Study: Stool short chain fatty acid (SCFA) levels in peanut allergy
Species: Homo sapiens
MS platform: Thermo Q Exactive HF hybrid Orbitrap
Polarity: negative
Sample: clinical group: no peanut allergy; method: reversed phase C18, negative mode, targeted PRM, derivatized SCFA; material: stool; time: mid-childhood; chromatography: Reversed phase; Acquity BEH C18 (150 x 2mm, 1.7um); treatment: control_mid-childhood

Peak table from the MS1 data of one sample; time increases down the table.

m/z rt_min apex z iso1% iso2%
151.0504 4.02 8.5e3 - - -
311.0691 4.02 1.5e4 - - -
327.0973 4.02 1.5e4 - - -
196.0692 4.03 1.6e4 - - -
188.9487 4.04 2.4e4 - - -
408.8238 4.04 2.0e4 - - -
224.0676 4.04 1.6e4 - - -
376.8517 4.04 1.4e4 - - -
385.8336 4.05 2.5e4 - - -
388.8006 4.05 2.4e4 - - -
280.8250 4.05 2.4e4 - - -
258.8568 4.05 2.3e4 - - -
176.8834 4.05 2.3e4 - - -
201.9057 4.05 2.3e4 - - -
208.8244 4.05 2.2e4 - - -
446.7664 4.05 2.2e4 - - -
379.7866 4.05 2.1e4 - - -
312.8596 4.05 2.1e4 - - -
257.8465 4.05 2.1e4 - - -
365.8147 4.05 2.0e4 - - -
314.8742 4.05 2.0e4 - - -
262.8587 4.05 2.0e4 - - -
161.9127 4.05 1.9e4 - - -
407.7813 4.05 1.9e4 - - -
401.7686 4.05 1.8e4 - - -
236.8873 4.05 1.8e4 - - -
474.8342 4.05 1.7e4 - - -
430.8629 4.05 1.6e4 - - -
335.8621 4.05 1.5e4 - - -
328.8306 4.05 1.5e4 - - -
233.8818 4.05 1.5e4 - - -
268.8685 4.05 1.5e4 - - -
228.9056 4.05 1.5e4 - - -
271.9245 4.05 1.4e4 - - -
447.8142 4.05 1.1e4 - - -
230.9088 4.05 1.0e4 - - -
381.7869 4.06 2.6e4 - - -
213.9107 4.06 2.6e4 - - -
249.9420 4.06 2.4e4 - - -
498.7841 4.06 2.2e4 - - -
397.8260 4.06 2.2e4 - - -
219.9497 4.06 2.2e4 - - -
200.8896 4.06 1.9e4 - - -
171.9310 4.06 1.9e4 - - -
453.8211 4.06 1.8e4 - - -
319.8097 4.06 1.8e4 - - -
373.8483 4.06 1.5e4 - - -
223.8477 4.06 1.5e4 - - -
279.8612 4.06 1.5e4 - - -
210.9160 4.06 1.3e4 - - -
186.9137 4.06 1.3e4 - - -
325.8961 4.06 1.1e4 - - -
221.9467 4.06 8.2e3 - - -
264.9095 4.07 2.5e4 - - -
235.9900 4.07 2.5e4 - - -
207.9839 4.07 2.2e4 - - -
286.8413 4.07 1.8e4 - - -
389.8297 4.07 1.6e4 - - -
320.8911 4.07 1.4e4 - - -
451.8084 4.07 1.4e4 - - -
327.8436 4.07 1.3e4 - - -
465.8243 4.07 1.3e4 - - -
153.8677 4.07 1.3e4 - - -
201.9418 4.07 8.5e3 - - -
423.8498 4.08 2.4e4 - - -
266.8729 4.08 2.2e4 - - -
324.8824 4.08 1.7e4 - - -
383.8573 4.08 1.6e4 - - -
307.8612 4.08 1.5e4 - - -
242.9137 4.08 1.5e4 - - -
359.8393 4.08 1.5e4 - - -
177.9403 4.08 1.3e4 - - -
354.8355 4.08 1.2e4 - - -
374.8467 4.08 1.2e4 - - -
354.8289 4.08 1.0e4 - - -
459.7830 4.08 9.4e3 - - -
281.9143 4.08 2.4e4 - - -
408.8479 4.08 2.4e4 - - -
198.8943 4.08 2.4e4 - - -
204.9365 4.08 2.0e4 - - -
277.9067 4.08 1.9e4 - - -
244.9003 4.08 1.8e4 - - -
179.9021 4.08 1.8e4 - - -
312.8649 4.08 1.8e4 - - -
353.8566 4.08 1.8e4 - - -
367.8153 4.08 1.7e4 - - -
223.9017 4.08 1.6e4 - - -
313.8497 4.08 1.6e4 - - -
195.9066 4.08 1.4e4 - - -
344.8512 4.08 1.4e4 - - -
334.8423 4.08 1.3e4 - - -
384.8369 4.08 8.8e3 - - -
195.9241 4.09 2.4e4 - - -
211.9141 4.09 2.2e4 - - -
252.8833 4.09 2.1e4 - - -
184.8967 4.09 2.1e4 - - -
455.8217 4.09 2.0e4 - - -
261.8925 4.09 1.9e4 - - -
200.8803 4.09 1.9e4 - - -
183.9125 4.09 1.7e4 - - -
457.7879 4.09 1.6e4 - - -
325.8681 4.09 1.6e4 - - -
447.8272 4.09 1.4e4 - - -
186.8921 4.09 1.3e4 - - -
254.8802 4.09 1.3e4 - - -
266.8824 4.09 1.3e4 - - -
159.8592 4.09 1.2e4 - - -
244.0128 4.09 1.2e4 - - -
239.1285 4.09 1.0e4 - - -
150.9335 4.10 2.3e4 - - -
322.8635 4.10 1.9e4 - - -
237.8974 4.10 1.8e4 - - -
301.8239 4.10 1.4e4 - - -
231.8536 4.10 1.4e4 - - -
463.7683 4.10 1.3e4 - - -
398.8419 4.10 1.2e4 - - -
437.8308 4.10 1.1e4 - - -
469.7814 4.10 1.1e4 - - -
345.8538 4.10 1.0e4 - - -
274.8591 4.10 1.7e4 - - -
339.9120 4.10 1.5e4 - - -
325.9067 4.10 1.5e4 - - -
398.8868 4.10 1.5e4 - - -
349.9018 4.10 1.1e4 - - -
410.8428 4.11 1.7e4 - - -
315.8639 4.11 1.5e4 - - -
426.8072 4.11 1.4e4 - - -
306.9094 4.11 9.4e3 - - -
188.8871 4.11 1.9e4 - - -
267.8481 4.11 1.5e4 - - -
231.8631 4.11 1.4e4 - - -
382.8385 4.11 1.4e4 - - -
344.8220 4.11 1.3e4 - - -
425.8453 4.11 1.1e4 - - -
155.0453 4.11 9.9e3 - - -
255.9184 4.11 9.6e3 - - -
327.8594 4.11 8.7e3 - - -
265.8511 4.12 2.2e4 - - -
187.8882 4.12 2.1e4 - - -
267.8871 4.12 2.1e4 - - -
157.8621 4.12 1.9e4 - - -
441.7866 4.12 1.6e4 - - -
316.8490 4.12 1.6e4 - - -
295.8818 4.12 1.5e4 - - -
346.8020 4.12 1.4e4 - - -
372.9045 4.12 1.4e4 - - -
342.8434 4.12 1.4e4 - - -
283.9294 4.12 1.3e4 - - -
296.8638 4.12 1.2e4 - - -
169.9067 4.12 1.1e4 - - -
276.9865 4.12 1.1e4 - - -
405.8766 4.12 7.9e3 - - -
174.9144 4.12 6.9e3 - - -
219.8623 4.12 1.7e4 - - -
369.9058 4.12 1.5e4 - - -
237.9075 4.12 1.3e4 - - -
327.0972 4.12 1.2e4 - - -
311.0691 4.12 1.1e4 - - -
402.8549 4.12 1.1e4 - - -
351.8437 4.12 1.1e4 - - -
187.0970 4.12 1.1e4 - - -
333.9296 4.12 9.2e3 - - -
156.9867 4.12 9.1e3 - - -
451.8447 4.12 7.5e3 - - -
291.8838 4.12 2.4e4 - - -
353.8569 4.12 2.3e4 - - -
213.8728 4.12 1.4e4 - - -
211.9078 4.12 1.4e4 - - -
421.8438 4.12 1.1e4 - - -
314.8303 4.12 1.0e4 - - -
240.8707 4.12 9.5e3 - - -
316.9064 4.12 7.4e3 - - -
200.9191 4.12 7.3e3 - - -
292.9091 4.13 2.6e4 - - -
410.8127 4.13 2.0e4 - - -
283.9470 4.13 1.9e4 - - -
240.0625 4.13 1.9e4 - - -
390.8748 4.13 1.9e4 - - -
325.8624 4.13 1.6e4 - - -
305.9179 4.13 1.3e4 - - -
351.9009 4.13 1.2e4 - - -
172.9289 4.13 1.1e4 - - -
181.9313 4.13 9.8e3 - - -
233.0066 4.13 1.6e4 - - -
411.8938 4.13 1.4e4 - - -
464.8789 4.13 1.1e4 - - -
281.0893 4.13 1.0e4 - - -
314.8741 4.13 1.0e4 - - -
358.8104 4.14 1.7e4 - - -
151.0392 4.14 1.1e4 - - -
150.9155 4.14 9.0e3 - - -
255.8221 4.14 1.7e4 - - -
203.8440 4.14 1.2e4 - - -
186.8875 4.14 1.1e4 - - -
370.8865 4.14 1.1e4 - - -
189.8884 4.14 9.9e3 - - -
243.9262 4.14 9.4e3 - - -
213.8872 4.15 2.1e4 - - -
492.8059 4.15 1.5e4 - - -
321.9426 4.15 2.3e4 - - -
318.8751 4.15 1.9e4 - - -
301.9344 4.15 1.9e4 - - -
333.8776 4.15 1.6e4 - - -
323.9007 4.15 1.4e4 - - -
237.9245 4.15 1.3e4 - - -
369.8439 4.15 1.2e4 - - -
387.8755 4.15 1.1e4 - - -
298.9401 4.15 1.1e4 - - -
170.8325 4.15 1.0e4 - - -
359.1539 4.15 6.8e3 - - -
263.8895 4.16 1.8e4 - - -
273.9235 4.16 1.7e4 - - -
484.8345 4.16 1.3e4 - - -
369.8612 4.16 1.2e4 - - -
355.8937 4.16 1.2e4 - - -
287.9145 4.16 9.7e3 - - -
299.9910 4.16 1.8e4 - - -
353.8566 4.16 1.7e4 - - -
320.8711 4.16 1.4e4 - - -
233.9990 4.16 1.3e4 - - -
393.8497 4.16 1.3e4 - - -
234.9341 4.16 1.1e4 - - -
377.8577 4.16 1.1e4 - - -
299.8415 4.16 1.1e4 - - -
395.9614 4.16 8.3e3 - - -
226.8975 4.16 7.1e3 - - -
153.9324 4.16 2.1e4 - - -
418.8460 4.16 1.8e4 - - -
257.8192 4.16 1.7e4 - - -
359.8527 4.16 1.6e4 - - -
194.9460 4.16 1.3e4 - - -
277.8213 4.16 1.2e4 - - -
311.0691 4.16 1.1e4 - - -
429.8598 4.16 1.1e4 - - -
308.0502 4.16 9.5e3 - - -
173.1176 4.16 6.5e3 - - -
207.9845 4.17 1.9e4 - - -
345.8643 4.17 1.3e4 - - -
336.8909 4.17 9.4e3 - - -
482.8119 4.17 8.2e3 - - -
159.9811 4.17 7.3e3 - - -
304.9174 4.17 2.2e4 - - -
363.8696 4.17 1.2e4 - - -
229.8741 4.18 2.5e4 - - -
275.9938 4.18 1.4e4 - - -
192.8899 4.18 1.2e4 - - -
166.9425 4.18 9.6e3 - - -
223.9178 4.18 9.5e3 - - -
222.9109 4.18 8.9e3 - - -
412.8099 4.18 8.5e3 - - -
337.8892 4.18 1.8e4 - - -
219.9310 4.18 1.6e4 - - -
226.9000 4.18 1.1e4 - - -
369.9219 4.18 9.7e3 - - -
303.9376 4.18 7.2e3 - - -
174.9965 4.18 6.6e3 - - -
195.8103 4.19 2.5e4 - - -
276.9223 4.19 1.2e4 - - -
287.9139 4.19 1.1e4 - - -
350.8760 4.19 6.8e3 - - -
291.8747 4.19 1.8e4 - - -
223.9018 4.19 1.7e4 - - -
201.9319 4.19 1.0e4 - - -
151.0391 4.19 9.2e3 - - -
247.8503 4.19 7.9e3 - - -
353.8562 4.20 1.6e4 - - -
421.8438 4.20 1.1e4 - - -
266.9097 4.20 8.2e3 - - -
303.9501 4.20 8.0e3 - - -
388.8915 4.20 1.2e4 - - -
417.9253 4.20 1.1e4 - - -
240.8707 4.20 7.5e3 - - -
403.8784 4.21 2.2e4 - - -
365.8894 4.21 1.2e4 - - -
159.1018 4.21 9.6e3 - - -
196.0692 4.21 8.2e3 - - -
482.8118 4.21 8.1e3 - - -
174.9140 4.21 7.1e3 - - -
302.8990 4.21 2.1e4 - - -
225.9153 4.21 2.1e4 - - -
359.8713 4.21 1.9e4 - - -
319.9837 4.21 1.5e4 - - -
235.9925 4.21 1.0e4 - - -
299.8413 4.21 9.4e3 - - -
186.9334 4.21 8.7e3 - - -
397.8260 4.21 7.9e3 - - -
269.9261 4.21 6.4e3 - - -
163.0392 4.21 6.0e3 - - -
185.0813 4.21 1.0e4 - - -
373.9054 4.21 7.6e3 - - -
335.8965 4.22 8.9e3 - - -
259.9098 4.22 8.6e3 - - -
383.8515 4.22 6.4e3 - - -
216.9091 4.23 8.0e3 - - -
255.8818 4.23 7.9e3 - - -
437.8488 4.23 9.2e3 - - -
405.8765 4.23 7.7e3 - - -
401.8849 4.23 6.6e3 - - -
179.8412 4.24 8.9e3 - - -
433.8712 4.24 1.7e4 - - -
199.8045 4.24 1.5e4 - - -
427.8586 4.24 1.1e4 - - -
231.8711 4.25 9.0e3 - - -
194.9364 4.25 8.9e3 - - -
255.9183 4.25 7.9e3 - - -
303.9376 4.25 7.5e3 - - -
389.8296 4.25 5.8e3 - - -
235.8629 4.25 2.2e4 - - -
207.8784 4.25 1.7e4 - - -
321.9117 4.25 9.8e3 - - -
228.9600 4.25 8.1e3 - - -
171.1020 4.25 7.6e3 - - -
247.9624 4.25 7.6e3 - - -
343.8937 4.25 7.2e3 - - -
174.9149 4.25 7.0e3 - - -
289.8857 4.25 6.7e3 - - -
168.9886 4.25 5.9e3 - - -
282.9537 4.26 2.3e4 - - -
223.9021 4.26 1.7e4 - - -
353.8567 4.26 1.6e4 - - -
255.9510 4.26 8.4e3 - - -
441.7866 4.26 7.7e3 - - -
254.8802 4.26 6.4e3 - - -
299.8508 4.26 6.3e3 - - -
321.9037 4.26 1.8e4 - - -
319.1161 4.26 1.4e4 - - -
239.8967 4.26 9.5e3 - - -
303.9501 4.27 7.1e3 - - -
181.9465 4.28 1.5e4 - - -
303.9321 4.28 7.6e3 - - -
185.0061 4.28 6.9e3 - - -
181.0158 4.28 6.5e3 - - -
239.8871 4.28 6.4e3 - - -
297.9008 4.28 1.9e4 - - -
216.9186 4.28 1.4e4 - - -
276.9865 4.28 9.7e3 - - -
250.9647 4.28 7.9e3 - - -
180.9297 4.28 7.7e3 - - -
411.8550 4.29 1.3e4 - - -
285.9269 4.29 8.7e3 - - -
362.9412 4.29 7.1e3 - - -
368.8900 4.29 6.8e3 - - -
347.9423 4.29 5.8e3 - - -
333.8986 4.29 1.9e4 - - -
377.8672 4.29 1.6e4 - - -
181.9370 4.29 1.5e4 - - -
372.9042 4.29 1.3e4 - - -
218.9700 4.29 6.6e3 - - -
353.8561 4.29 1.3e4 - - -
209.0757 4.29 7.1e3 - - -
161.0447 4.29 6.7e3 - - -
237.8973 4.30 1.2e4 - - -
155.9306 4.30 1.0e4 - - -
393.8497 4.30 9.6e3 - - -
327.8595 4.30 8.8e3 - - -
407.2609 4.30 7.9e3 - - -
266.9100 4.30 7.7e3 - - -
191.9309 4.30 7.7e3 - - -
235.9904 4.30 2.3e4 - - -
218.9821 4.30 1.4e4 - - -
255.8817 4.30 7.4e3 - - -
389.8916 4.30 7.0e3 - - -
209.9291 4.30 5.9e3 - - -
222.9834 4.31 6.4e3 - - -
341.9057 4.31 1.2e4 - - -
173.1176 4.31 8.0e3 - - -
177.8441 4.31 7.8e3 - - -
299.8508 4.31 7.2e3 - - -
464.8787 4.31 6.9e3 - - -
303.9376 4.32 8.5e3 - - -
223.9019 4.32 1.5e4 - - -
159.0848 4.32 6.0e3 - - -
157.0861 4.32 5.4e3 - - -
369.8440 4.33 9.5e3 - - -
262.8513 4.33 7.8e3 - - -
269.9260 4.33 6.9e3 - - -
373.9055 4.33 6.3e3 - - -
334.9115 4.33 1.8e4 - - -
188.9070 4.33 1.7e4 - - -
354.8959 4.33 8.8e3 - - -
320.8710 4.33 8.2e3 - - -
174.9964 4.33 8.2e3 - - -
161.9249 4.33 7.8e3 - - -
154.8972 4.33 6.4e3 - - -
283.9542 4.33 1.1e4 - - -
159.9810 4.33 7.6e3 - - -
189.0296 4.33 7.1e3 - - -
402.8549 4.33 6.7e3 - - -
312.0841 4.33 5.9e3 - - -
179.8916 4.33 5.9e3 - - -
184.0972 4.33 5.6e3 - - -
316.9061 4.34 1.1e4 - - -
171.8312 4.34 1.1e4 - - -
255.9184 4.34 7.0e3 - - -
177.0397 4.34 6.7e3 - - -
155.0453 4.34 6.4e3 - - -
164.0457 4.34 8.9e3 - - -
333.9296 4.34 8.2e3 - - -
194.9266 4.34 7.8e3 - - -
237.8973 4.34 7.6e3 - - -
